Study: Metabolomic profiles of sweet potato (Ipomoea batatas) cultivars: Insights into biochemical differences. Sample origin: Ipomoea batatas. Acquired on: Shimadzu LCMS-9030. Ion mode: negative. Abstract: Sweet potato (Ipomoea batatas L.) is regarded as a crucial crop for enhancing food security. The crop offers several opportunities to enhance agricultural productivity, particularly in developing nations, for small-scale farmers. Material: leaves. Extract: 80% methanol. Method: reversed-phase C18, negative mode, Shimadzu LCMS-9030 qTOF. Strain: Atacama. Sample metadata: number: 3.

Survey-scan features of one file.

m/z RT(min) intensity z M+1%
863.173 3.92 3.5e3 1 32
787.177 3.92 1.4e3 - -
629.192 3.92 1.1e3 - -
300.028 3.92 1.1e3 - -
525.107 3.92 1.4e3 - -
516.207 3.92 1.3e3 - -
440.100 3.92 1.2e3 - -
299.959 3.92 1.2e3 - -
754.110 3.92 1.1e3 - -
326.100 3.93 2.8e3 - -
377.182 3.93 1.9e3 - -
476.036 3.93 1.7e3 1 46
364.997 3.93 1.3e3 - -
709.178 3.93 3.7e3 - -
495.043 3.93 3.3e3 - -
614.038 3.93 1.8e3 - -
513.160 3.93 1.3e3 - -
357.156 3.93 1.2e3 - -
926.157 3.93 1.0e3 - -
463.255 3.93 3.8e3 - -
869.210 3.93 2.2e3 - -
433.100 3.93 1.3e3 - -
471.191 3.93 1.2e3 - -
371.138 3.93 1.1e3 - -
995.324 3.93 1.0e3 1 70
913.141 3.94 2.4e3 - -
510.091 3.94 1.5e3 - -
515.735 3.94 1.4e3 - -
650.161 3.94 1.1e3 - -
887.239 3.94 1.1e3 - -
595.156 3.94 1.1e3 - -
263.059 3.94 9.8e2 - -
530.139 3.94 3.1e3 - -
475.220 3.94 1.9e3 - -
697.169 3.94 1.8e3 - -
529.100 3.94 1.6e3 1 54
531.076 3.94 1.4e3 - -
887.248 3.94 1.2e3 - -
859.108 3.94 1.1e3 - -
476.536 3.94 1.0e3 - -
463.219 3.94 1.0e3 - -
509.222 3.95 1.4e3 - -
498.141 3.95 1.2e3 - -
496.045 3.95 1.2e3 - -
855.192 3.95 1.1e3 - -
849.143 3.95 1.1e3 - -
479.197 3.95 2.4e3 1 28
717.148 3.95 1.1e3 - -
725.210 3.95 3.3e3 1 44
542.131 3.95 2.5e3 1 50
468.038 3.95 2.1e3 2 38
588.249 3.95 1.6e3 1 50
519.153 3.95 1.1e3 - -
541.065 3.95 1.1e3 - -
556.092 3.95 1.0e3 - -
707.163 3.96 3.5e3 - -
244.986 3.96 2.5e3 - -
487.125 3.96 2.0e3 - -
204.008 3.96 1.5e3 - -
134.036 3.96 1.4e3 - -
657.152 3.96 9.8e2 - -
435.077 3.96 3.4e3 1 28
594.156 3.96 2.5e3 - -
440.020 3.96 2.3e3 1 30
132.996 3.96 1.2e3 - -
229.027 3.96 1.1e3 - -
489.985 3.96 1.0e3 - -
691.168 3.97 3.9e3 1 45
161.024 3.97 3.8e3 - -
275.093 3.97 2.7e3 - -
625.128 3.97 2.4e3 1 36
649.158 3.97 2.3e3 - -
977.235 3.97 2.3e3 - -
193.344 3.97 1.5e3 - -
193.273 3.97 1.5e3 - -
498.112 3.97 1.0e3 - -
395.095 3.97 9.9e2 - -
453.170 3.97 2.8e3 - -
515.613 3.97 2.3e3 - -
866.216 3.97 2.0e3 - -
584.087 3.97 1.8e3 - -
951.206 3.97 1.5e3 1 73
693.102 3.97 1.4e3 - -
726.104 3.97 1.4e3 - -
515.753 3.97 1.4e3 - -
193.324 3.97 1.0e3 - -
387.110 3.98 4.1e3 1 26
133.029 3.98 4.0e3 - -
353.009 3.98 3.4e3 - -
474.965 3.98 1.1e3 - -
851.161 3.98 1.1e3 - -
307.086 3.98 9.9e2 - -
514.994 3.98 1.2e3 - -
623.160 3.98 1.2e3 - -
515.793 3.98 1.1e3 - -
643.205 3.98 3.0e3 1 40
601.160 3.98 1.2e3 - -
717.150 3.98 1.0e3 - -
488.981 3.99 3.2e3 - -
497.109 3.99 3.1e3 1 30
